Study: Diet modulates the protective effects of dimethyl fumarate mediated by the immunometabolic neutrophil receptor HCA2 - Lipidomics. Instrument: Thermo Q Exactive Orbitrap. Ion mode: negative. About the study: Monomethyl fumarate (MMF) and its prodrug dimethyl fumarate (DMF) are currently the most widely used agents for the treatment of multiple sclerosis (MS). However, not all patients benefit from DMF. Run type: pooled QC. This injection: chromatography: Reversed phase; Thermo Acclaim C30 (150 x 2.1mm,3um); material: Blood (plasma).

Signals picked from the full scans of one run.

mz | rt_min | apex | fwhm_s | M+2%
1221.6655 | 1.20 | 7.4e5 | 5 | -
1177.6403 | 1.20 | 4.7e5 | 5 | -
1651.8987 | 1.20 | 4.1e5 | 12 | -
1621.8012 | 1.20 | 2.5e5 | 12 | -
1741.9525 | 1.20 | 2.0e5 | 12 | -
588.8958 | 1.20 | 1.2e5 | 5 | -
1519.8207 | 1.24 | 5.5e5 | 14 | -
492.8201 | 1.24 | 4.8e5 | 8 | -
500.8516 | 1.24 | 4.4e5 | 12 | -
1607.8712 | 1.24 | 4.3e5 | 14 | -
558.8100 | 1.24 | 4.3e5 | 8 | -
568.8393 | 1.24 | 3.7e5 | 7 | -
510.8797 | 1.24 | 3.2e5 | 7 | -
1521.8220 | 1.24 | 3.0e5 | 12 | -
502.8488 | 1.24 | 2.9e5 | 8 | -
578.8680 | 1.24 | 2.4e5 | 7 | -
570.8363 | 1.24 | 2.2e5 | 7 | -
594.8426 | 1.24 | 2.2e5 | 11 | -
1709.8525 | 1.24 | 2.1e5 | 9 | -
1577.7752 | 1.24 | 1.9e5 | 12 | -
1489.7244 | 1.24 | 1.6e5 | 12 | -
1431.7688 | 1.26 | 5.9e5 | 14 | -
550.7784 | 1.26 | 5.4e5 | 8 | -
482.7909 | 1.26 | 4.8e5 | 8 | -
490.8228 | 1.26 | 3.9e5 | 8 | -
508.7937 | 1.26 | 3.9e5 | 8 | -
506.7965 | 1.26 | 3.8e5 | 8 | -
564.7553 | 1.26 | 3.7e5 | 8 | -
488.7362 | 1.26 | 3.7e5 | 8 | -
624.7117 | 1.26 | 3.7e5 | 8 | -
574.7842 | 1.26 | 3.6e5 | 8 | -
480.7938 | 1.26 | 3.5e5 | 8 | -
634.7402 | 1.26 | 3.2e5 | 8 | -
584.8131 | 1.26 | 3.2e5 | 8 | -
1300.6927 | 1.26 | 3.1e5 | 13 | -
1345.7164 | 1.26 | 2.8e5 | 10 | -
496.7682 | 1.26 | 2.7e5 | 8 | -
568.7479 | 1.26 | 2.4e5 | 8 | -
1753.8778 | 1.26 | 1.8e5 | 12 | -
1566.8490 | 1.26 | 1.7e5 | 10 | -
1446.7019 | 1.26 | 1.4e5 | 10 | -
1549.6888 | 1.26 | 1.4e5 | 8 | -
1123.5861 | 1.26 | 1.0e5 | 10 | -
826.3703 | 1.29 | 8.1e5 | 8 | -
576.5649 | 1.29 | 7.6e5 | 8 | -
520.6025 | 1.29 | 6.8e5 | 8 | -
460.6474 | 1.29 | 6.7e5 | 8 | -
828.3664 | 1.29 | 6.4e5 | 11 | -
444.6731 | 1.29 | 5.4e5 | 8 | -
462.6444 | 1.29 | 4.7e5 | 8 | -
504.6294 | 1.29 | 4.6e5 | 8 | -
321.0431 | 1.29 | 4.4e5 | 16 | -
446.6702 | 1.29 | 3.9e5 | 8 | -
534.5798 | 1.29 | 3.5e5 | 8 | -
268.8001 | 1.29 | 3.4e5 | 8 | -
476.6215 | 1.29 | 3.2e5 | 8 | -
395.0956 | 1.29 | 3.1e5 | 17 | -
270.7969 | 1.29 | 2.9e5 | 8 | -
474.6239 | 1.29 | 2.7e5 | 8 | -
1390.7493 | 1.29 | 2.6e5 | 11 | -
532.5827 | 1.29 | 2.5e5 | 8 | -
1256.6665 | 1.29 | 2.2e5 | 10 | -
1622.8041 | 1.29 | 1.9e5 | 9 | -
266.8030 | 1.29 | 1.7e5 | 8 | -
456.6530 | 1.29 | 1.7e5 | 8 | -
359.1189 | 1.29 | 1.6e5 | 8 | -
1667.8315 | 1.29 | 1.6e5 | 9 | -
1213.6411 | 1.29 | 1.4e5 | 10 | -
1475.7943 | 1.33 | 4.8e5 | 13 | -
364.0235 | 1.33 | 1.9e5 | 10 | -
1167.6122 | 1.33 | 1.3e5 | 10 | -
414.9876 | 1.37 | 5.4e5 | 8 | -
333.0069 | 1.37 | 2.2e5 | 13 | -
351.0211 | 1.41 | 8.2e5 | 8 | -
1441.7982 | 1.41 | 8.1e5 | 11 | -
373.0025 | 1.41 | 7.9e5 | 11 | -
398.1006 | 1.41 | 7.7e5 | 11 | -
582.2713 | 1.41 | 6.7e5 | 13 | -
277.0732 | 1.41 | 5.9e5 | 11 | -
418.9992 | 1.41 | 5.4e5 | 11 | -
393.2546 | 1.41 | 3.6e5 | 11 | -
269.0752 | 1.41 | 3.2e5 | 8 | -
352.9966 | 1.41 | 1.8e5 | 10 | -
316.0419 | 1.41 | 1.4e5 | 10 | -
388.9765 | 1.41 | 1.4e5 | 16 | -
273.0725 | 1.46 | 4.7e5 | 15 | -
496.2736 | 1.46 | 4.4e5 | 12 | -
361.2018 | 1.46 | 3.4e5 | 10 | -
605.1562 | 1.46 | 2.5e5 | 13 | -
659.0718 | 1.46 | 2.4e5 | 10 | -
348.9997 | 1.46 | 1.8e5 | 25 | -
313.0520 | 1.46 | 1.5e5 | 16 | -
341.9992 | 1.51 | 6.3e5 | 39 | -
279.1267 | 1.51 | 4.5e5 | 9 | -
347.0027 | 1.51 | 4.0e5 | 24 | -
449.2747 | 1.51 | 3.8e5 | 9 | -
709.0538 | 1.51 | 2.6e5 | 13 | -
665.0885 | 1.51 | 2.5e5 | 18 | -
747.0068 | 1.51 | 2.4e5 | 13 | -
441.2433 | 1.51 | 2.1e5 | 11 | -
439.2462 | 1.55 | 7.3e5 | 12 | -
315.1270 | 1.55 | 4.9e5 | 11 | -
283.1547 | 1.55 | 4.6e5 | 21 | -
331.1912 | 1.55 | 2.9e5 | 7 | -
453.2853 | 1.55 | 2.8e5 | 7 | -
687.0715 | 1.55 | 2.3e5 | 20 | -
359.1894 | 1.55 | 2.3e5 | 9 | -
731.0358 | 1.55 | 2.0e5 | 16 | -
671.1019 | 1.55 | 1.9e5 | 16 | -
703.0405 | 1.55 | 1.9e5 | 24 | -
627.1380 | 1.55 | 1.8e5 | 20 | -
321.1373 | 1.55 | 1.4e5 | 9 | -
305.1424 | 1.55 | 1.3e5 | 7 | -
556.3254 | 1.58 | 2.3e5 | 10 | -
401.2539 | 1.58 | 1.1e5 | 10 | -
1039.0956 | 1.58 | 1.1e5 | 10 | -
283.1102 | 1.58 | 1.0e5 | 8 | -
327.2175 | 1.58 | 8.1e4 | 14 | -
496.3039 | 1.58 | 8.0e4 | 8 | -
1017.1144 | 1.58 | 7.5e4 | 15 | -
346.0555 | 1.58 | 7.2e4 | 18 | -
1033.0830 | 1.58 | 7.2e4 | 10 | -
768.9953 | 1.58 | 7.0e4 | 14 | -
405.2642 | 1.61 | 2.9e5 | 12 | -
649.1195 | 1.61 | 2.1e5 | 16 | -
427.1692 | 1.61 | 1.1e5 | 8 | -
256.0151 | 1.61 | 6.6e4 | 17 | -
1010.0927 | 1.61 | 4.6e4 | 24 | -
315.0413 | 1.63 | 7.8e5 | 44 | -
300.0046 | 1.63 | 6.4e5 | 36 | -
365.0231 | 1.63 | 4.8e5 | 10 | 38
497.1670 | 1.63 | 4.2e5 | 12 | -
309.0404 | 1.63 | 2.6e5 | 10 | -
331.0433 | 1.63 | 1.6e5 | 10 | -
419.0787 | 1.63 | 1.3e5 | 9 | -
501.3223 | 1.63 | 1.3e5 | 12 | -
680.0498 | 1.63 | 1.0e5 | 39 | -
451.2700 | 1.63 | 8.9e4 | 9 | -
430.9616 | 1.63 | 6.8e4 | 8 | -
431.2202 | 1.68 | 3.0e5 | 10 | 40
438.2130 | 1.68 | 2.7e5 | 12 | -
309.1703 | 1.68 | 1.4e5 | 12 | -
719.0107 | 1.68 | 7.2e4 | 24 | -
718.0031 | 1.68 | 7.0e4 | 26 | -
343.9729 | 1.68 | 6.4e4 | 19 | -
697.0248 | 1.68 | 5.8e4 | 21 | -
511.1826 | 1.68 | 4.7e4 | 11 | -
683.0583 | 1.68 | 4.5e4 | 19 | -
395.2434 | 1.72 | 4.7e5 | 12 | -
293.1755 | 1.72 | 2.5e5 | 19 | -
491.3375 | 1.72 | 1.4e5 | 11 | -
761.3547 | 1.72 | 1.0e5 | 11 | -
1054.0600 | 1.72 | 6.1e4 | 15 | -
429.2069 | 1.72 | 4.8e4 | 12 | -
298.0094 | 1.72 | 4.3e4 | 10 | -
420.2178 | 1.75 | 2.4e5 | 13 | -
311.2225 | 1.75 | 1.8e5 | 24 | -
349.2380 | 1.75 | 1.6e5 | 10 | -
257.1759 | 1.75 | 1.4e5 | 12 | -
263.1651 | 1.75 | 1.1e5 | 14 | -
303.9206 | 1.75 | 8.2e4 | 16 | -
269.1756 | 1.75 | 7.6e4 | 16 | -
305.9178 | 1.75 | 5.7e4 | 14 | -
702.0320 | 1.75 | 5.5e4 | 30 | -
387.2749 | 1.75 | 5.1e4 | 9 | -
499.3077 | 1.75 | 4.6e4 | 7 | -
424.2468 | 1.78 | 4.2e5 | 12 | -
281.1756 | 1.78 | 1.2e5 | 17 | -
267.1136 | 1.78 | 1.1e5 | 10 | -
348.2330 | 1.78 | 8.2e4 | 10 | -
688.9973 | 1.78 | 5.8e4 | 29 | -
457.2129 | 1.78 | 5.6e4 | 10 | -
604.3258 | 1.78 | 5.5e4 | 12 | -
341.1968 | 1.78 | 5.0e4 | 10 | -
391.2851 | 1.80 | 7.4e4 | 18 | -
478.1981 | 1.80 | 6.7e4 | 10 | -
368.9850 | 1.80 | 4.2e4 | 31 | -
459.2101 | 1.80 | 4.1e4 | 7 | -
693.1357 | 1.80 | 3.8e4 | 10 | -
695.1325 | 1.80 | 3.7e4 | 8 | -
319.1908 | 1.80 | 3.6e4 | 10 | -
396.2154 | 1.83 | 6.6e4 | 10 | -
485.3270 | 1.83 | 4.8e4 | 12 | -
634.1523 | 1.83 | 4.6e4 | 10 | -
639.2459 | 1.83 | 3.7e4 | 10 | -
323.1860 | 1.85 | 3.7e4 | 15 | -
313.2382 | 1.89 | 2.6e5 | 23 | -
343.0624 | 1.89 | 8.0e4 | 11 | -
510.2834 | 1.89 | 6.5e4 | 10 | -
711.9863 | 1.89 | 5.7e4 | 35 | -
440.0192 | 1.89 | 5.4e4 | 11 | -
655.4431 | 1.89 | 4.8e4 | 24 | -
445.2954 | 1.89 | 4.4e4 | 16 | -
438.0221 | 1.89 | 4.3e4 | 11 | -
283.1913 | 1.92 | 2.5e5 | 11 | -
295.1913 | 1.92 | 1.1e5 | 13 | -
403.0656 | 1.92 | 8.9e4 | 9 | -
375.2538 | 1.92 | 7.6e4 | 10 | -
685.2882 | 1.92 | 4.6e4 | 19 | -
277.1808 | 1.95 | 1.5e5 | 12 | -
